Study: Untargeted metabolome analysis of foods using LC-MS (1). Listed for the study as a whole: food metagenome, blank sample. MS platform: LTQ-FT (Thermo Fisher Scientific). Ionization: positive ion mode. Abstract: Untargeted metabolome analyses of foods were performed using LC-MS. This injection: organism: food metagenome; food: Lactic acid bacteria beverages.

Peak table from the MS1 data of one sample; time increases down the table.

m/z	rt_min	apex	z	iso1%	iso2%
861.705	45.81	1.6e5	-	-	-
861.455	45.81	1.4e5	2	83	-
850.204	45.81	1.1e5	-	-	-
849.202	45.81	9.4e4	-	-	-
487.782	45.83	3.7e5	2	42	-
820.691	45.83	2.7e5	1	81	-
974.557	45.86	6.8e5	1	52	12
947.245	45.89	1.8e5	-	-	-
401.763	45.89	1.4e5	2	36	-
849.703	45.92	2.1e5	-	-	-
572.841	45.95	1.9e5	2	56	-
765.405	45.95	9.9e4	2	87	-
946.744	45.95	8.5e4	1	92	-
906.480	45.99	6.2e5	2	87	-
873.750	45.99	3.4e5	3	141	-
907.232	45.99	3.0e5	-	-	-
1310.123	45.99	2.6e5	2	138	-
946.994	45.99	1.4e5	2	81	-
906.730	46.02	6.5e5	1	11	-
906.230	46.02	2.8e5	-	-	-
927.464	46.09	2.6e5	1	49	13
464.235	46.12	1.1e5	2	41	-
603.356	46.21	4.5e5	2	64	-
855.948	46.41	1.0e5	2	122	-
603.362	46.64	7.7e4	2	45	-
693.412	46.80	1.4e5	2	73	-
522.335	46.86	4.3e5	2	45	-
607.335	46.94	5.6e5	2	64	-
1213.666	46.94	3.5e5	1	67	21
579.357	46.94	1.4e5	2	53	-
602.331	46.99	1.6e6	2	67	-
776.425	46.99	1.2e6	2	88	-
748.372	47.02	3.6e5	1	31	7
784.940	47.02	1.1e5	2	98	-
1300.698	47.13	1.5e6	1	72	28
935.988	47.13	1.9e5	-	-	-
1014.033	47.13	8.6e4	-	-	-
650.849	47.16	6.6e6	2	74	-
1300.608	47.16	1.2e5	1	73	27
935.487	47.19	4.3e5	1	9	-
935.237	47.19	3.9e5	2	88	-
934.986	47.19	1.7e5	-	-	-
1014.283	47.19	1.2e5	-	-	-
1014.535	47.23	8.4e4	-	-	-
899.479	47.26	5.2e5	2	109	-
599.988	47.32	7.5e4	3	74	-
683.863	47.47	1.7e6	2	80	-
1175.609	47.56	2.0e5	1	25	-
1175.359	47.56	1.6e5	2	147	-
1176.111	47.56	1.3e5	-	-	-
859.502	47.59	4.4e6	2	98	-
1265.249	47.59	9.0e4	3	259	-
949.691	47.59	7.6e4	-	-	-
573.339	47.62	4.9e5	3	93	-
820.442	47.62	1.2e5	2	88	-
1265.255	47.62	7.5e4	3	310	-
1014.279	47.75	8.2e4	2	86	-
863.957	47.78	4.4e5	2	96	-
602.349	47.78	1.4e5	2	63	-
720.865	47.78	9.0e4	2	81	-
1014.529	47.84	8.3e4	-	-	-
963.542	48.00	2.5e5	1	15	-
963.292	48.00	2.3e5	2	83	-
964.044	48.00	1.2e5	-	-	-
963.041	48.00	1.1e5	-	-	-
941.035	48.06	2.1e6	2	106	-
627.693	48.06	4.8e5	3	108	-
795.476	48.12	1.8e5	2	89	-
651.343	48.15	3.6e5	2	70	-
886.511	48.15	1.7e5	2	103	-
1301.682	48.15	1.4e5	1	77	32
730.954	48.28	1.5e5	2	78	-
514.301	48.28	1.2e5	2	62	-
1064.311	48.34	2.4e5	2	64	-
1064.061	48.37	1.8e5	2	118	-
641.846	48.47	1.1e5	2	65	-
968.043	48.64	8.2e4	2	105	-
905.478	48.67	2.1e5	1	51	13
628.340	48.88	2.6e6	2	66	-
1255.677	48.88	6.4e5	1	64	23
678.361	48.88	4.7e5	2	82	-
910.995	49.20	8.3e4	2	91	-
968.487	49.31	1.0e6	1	52	14
484.747	49.31	3.6e5	2	42	-
739.917	49.47	7.8e4	2	96	-
837.802	49.50	9.2e4	3	128	-
829.968	49.53	3.6e5	2	93	-
899.994	49.74	1.4e6	2	99	-
658.891	49.74	1.1e6	2	73	-
594.656	49.74	5.4e5	3	106	-
715.914	49.74	4.1e5	2	75	-
891.440	49.74	3.4e5	2	94	-
612.630	49.74	1.2e5	3	98	-
891.404	49.74	1.2e5	2	97	-
918.441	49.74	1.2e5	2	77	-
902.474	49.74	1.2e5	2	107	-
910.458	49.74	1.1e5	2	100	-
891.517	49.74	9.6e4	2	102	-
891.478	49.77	1.2e7	2	98	-
778.429	49.80	8.1e4	1	14	-
